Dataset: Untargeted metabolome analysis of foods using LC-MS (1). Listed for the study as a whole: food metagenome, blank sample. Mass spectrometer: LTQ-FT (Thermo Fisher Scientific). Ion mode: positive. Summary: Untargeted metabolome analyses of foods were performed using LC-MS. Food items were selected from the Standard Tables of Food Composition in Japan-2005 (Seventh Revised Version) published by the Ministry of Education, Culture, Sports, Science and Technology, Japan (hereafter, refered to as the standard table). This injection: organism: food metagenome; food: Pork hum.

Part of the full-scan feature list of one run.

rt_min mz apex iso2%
44.83 775.741 5.4e4 -
44.86 1065.018 7.6e4 -
44.86 772.132 6.3e4 -
44.95 1091.815 9.9e4 -
44.95 1203.580 6.0e4 -
44.95 1080.595 5.0e4 -
44.98 794.432 6.5e4 -
44.98 992.134 6.1e4 -
44.98 992.334 6.0e4 -
44.98 641.357 5.6e4 -
45.01 1106.319 1.2e5 -
45.01 870.646 7.3e4 -
45.01 1106.822 5.7e4 -
45.01 734.876 5.7e4 -
45.01 1106.657 5.2e4 -
45.04 562.344 1.5e5 -
45.04 1106.073 9.7e4 -
45.04 1044.375 7.7e4 -
45.04 870.145 6.7e4 -
45.04 992.934 6.0e4 -
45.04 992.534 5.5e4 -
45.04 639.378 5.1e4 -
45.07 530.298 1.4e5 -
45.07 918.441 1.2e5 -
45.07 1044.176 7.4e4 -
45.07 1044.578 7.1e4 -
45.07 545.318 6.9e4 -
45.07 792.943 5.7e4 -
45.07 937.959 5.7e4 -
45.07 734.880 5.4e4 -
45.07 553.831 5.2e4 -
45.07 1038.544 5.1e4 -
45.09 415.234 1.0e5 -
45.09 870.312 9.4e4 -
45.09 1052.798 6.0e4 -
45.09 928.126 5.4e4 -
45.12 700.149 6.5e4 -
45.15 1008.948 1.4e5 -
45.15 874.924 7.6e4 -
45.15 1057.040 5.2e4 -
45.18 1079.555 1.1e5 -
45.18 606.371 9.0e4 -
45.18 1057.293 7.4e4 -
45.18 1038.510 7.4e4 -
45.18 1110.817 6.5e4 -
45.18 875.187 6.4e4 -
45.21 1078.802 1.6e5 -
45.21 772.893 1.6e5 -
45.21 1078.553 8.3e4 -
45.21 1306.703 6.7e4 -
45.24 875.043 6.7e4 -
45.24 993.055 6.3e4 -
45.24 915.128 5.9e4 -
45.27 946.711 1.3e5 -
45.30 1092.805 1.6e5 -
45.30 941.528 1.1e5 -
45.30 886.992 1.1e5 -
45.30 1025.528 9.7e4 -
45.30 886.825 9.7e4 -
45.30 889.793 8.0e4 -
45.30 887.326 7.4e4 -
45.30 1025.278 6.7e4 -
45.30 722.446 5.2e4 -
45.33 834.961 1.7e5 -
45.33 941.926 9.2e4 -
45.33 941.727 8.8e4 -
45.33 941.125 8.7e4 -
45.33 977.805 8.0e4 -
45.33 899.979 5.4e4 -
45.33 821.442 5.0e4 -
45.36 584.357 1.7e5 -
45.36 941.326 9.4e4 -
45.36 884.152 8.8e4 -
45.36 1095.177 8.3e4 -
45.36 503.108 7.6e4 -
45.36 1040.287 7.5e4 -
45.36 1150.684 7.3e4 -
45.36 894.815 6.6e4 -
45.36 760.424 5.9e4 -
45.36 1094.585 5.4e4 -
45.36 728.913 5.2e4 -
45.39 1005.234 1.2e5 19
45.39 1039.537 1.0e5 -
45.39 567.331 1.0e5 -
45.39 1096.180 9.0e4 -
45.39 1039.283 6.4e4 -
45.39 1096.516 5.3e4 -
45.42 1039.785 1.3e5 -
45.42 1309.630 9.9e4 -
45.42 1038.566 9.4e4 -
45.42 534.132 8.9e4 -
45.42 898.307 7.4e4 -
45.42 898.509 6.7e4 -
45.42 822.136 6.6e4 -
45.42 921.439 6.4e4 -
45.42 575.844 6.2e4 -
45.42 895.818 5.3e4 -
45.42 760.824 5.0e4 -
45.44 873.422 1.9e5 -
45.44 1095.846 1.4e5 -
45.44 799.094 8.1e4 -
45.44 890.796 5.9e4 -
45.44 1038.294 5.3e4 -
45.44 990.963 5.2e4 -
45.47 874.164 1.4e5 -
45.47 878.932 5.8e4 -
45.50 1417.671 1.9e5 -
45.50 981.750 8.8e4 -
45.50 981.351 8.6e4 -
45.50 1147.917 5.6e4 -
45.53 981.550 9.8e4 -
45.53 628.885 6.5e4 -
45.53 950.258 6.0e4 -
45.53 825.411 5.5e4 -
45.56 1187.585 8.9e4 -
45.56 950.270 7.8e4 -
45.56 950.018 7.6e4 -
45.56 712.128 7.0e4 -
45.56 1171.084 6.4e4 -
45.59 1068.854 1.9e5 -
45.59 847.427 8.9e4 -
45.59 804.413 8.5e4 -
45.59 1068.684 8.5e4 -
45.59 1059.282 6.5e4 -
45.59 1059.532 6.1e4 -
45.59 1005.015 5.6e4 -
45.59 1004.764 5.3e4 -
45.59 803.812 5.2e4 -
45.62 847.627 2.0e5 -
45.62 848.029 1.9e5 -
45.62 848.229 1.6e5 -
45.62 804.213 1.4e5 -
45.62 1006.799 1.3e5 -
45.62 1007.052 1.1e5 -
45.62 804.012 1.1e5 -
45.62 1141.874 9.7e4 -
45.62 804.613 7.7e4 -
45.62 1342.067 6.1e4 -
45.65 1286.292 1.1e5 -
45.65 760.624 6.8e4 -
45.65 924.317 6.2e4 -
45.65 964.722 5.6e4 -
45.65 1141.626 5.5e4 -
45.68 1285.626 1.1e5 -
45.68 987.155 1.0e5 -
45.68 807.401 9.0e4 -
45.68 779.930 7.8e4 -
45.68 987.357 7.4e4 -
45.68 924.115 7.3e4 -
45.68 841.781 5.8e4 -
45.68 1142.376 5.6e4 -
45.68 923.916 5.5e4 -
45.71 1285.960 1.1e5 -
45.71 986.954 7.9e4 -
45.71 547.841 6.4e4 -
45.71 1414.326 5.0e4 -
45.74 986.756 7.6e4 -
45.74 597.856 6.3e4 -
45.74 893.452 6.3e4 -
45.74 1060.996 5.9e4 -
45.74 1159.572 5.2e4 -
45.77 1190.268 6.7e4 -
45.80 999.803 1.3e5 -
45.80 589.344 1.1e5 -
45.80 1270.117 9.3e4 -
45.80 893.200 8.2e4 -
45.80 1194.711 5.3e4 -
45.83 597.857 6.5e4 -
45.86 1038.918 7.9e4 -
45.86 1026.977 6.0e4 -
45.86 1027.178 5.9e4 -
45.89 653.356 7.0e4 -
45.89 952.902 6.8e4 -
45.93 669.868 1.9e5 -
45.93 650.397 1.1e5 -
45.93 1212.583 7.4e4 -
45.93 1015.240 5.8e4 -
45.93 1057.076 5.1e4 -
45.93 952.703 5.1e4 -
45.96 945.775 8.7e4 -
45.98 687.394 1.3e5 -
45.98 803.435 9.6e4 -
45.98 1022.956 7.6e4 -
45.98 885.996 7.2e4 -
45.98 1001.239 5.1e4 -
46.01 921.180 1.0e5 -
46.01 547.971 7.1e4 -
46.01 885.746 6.9e4 -
46.01 868.237 5.4e4 -
46.01 1087.968 5.2e4 -
46.04 727.395 7.9e4 -
46.04 1038.517 5.4e4 -
46.07 911.765 9.1e4 -
46.07 963.861 5.7e4 -
46.09 964.340 1.0e5 -
46.09 868.487 7.2e4 -
46.09 1007.251 6.9e4 -
46.09 611.859 6.9e4 -
46.09 1052.425 5.9e4 -
46.09 1214.244 5.4e4 -
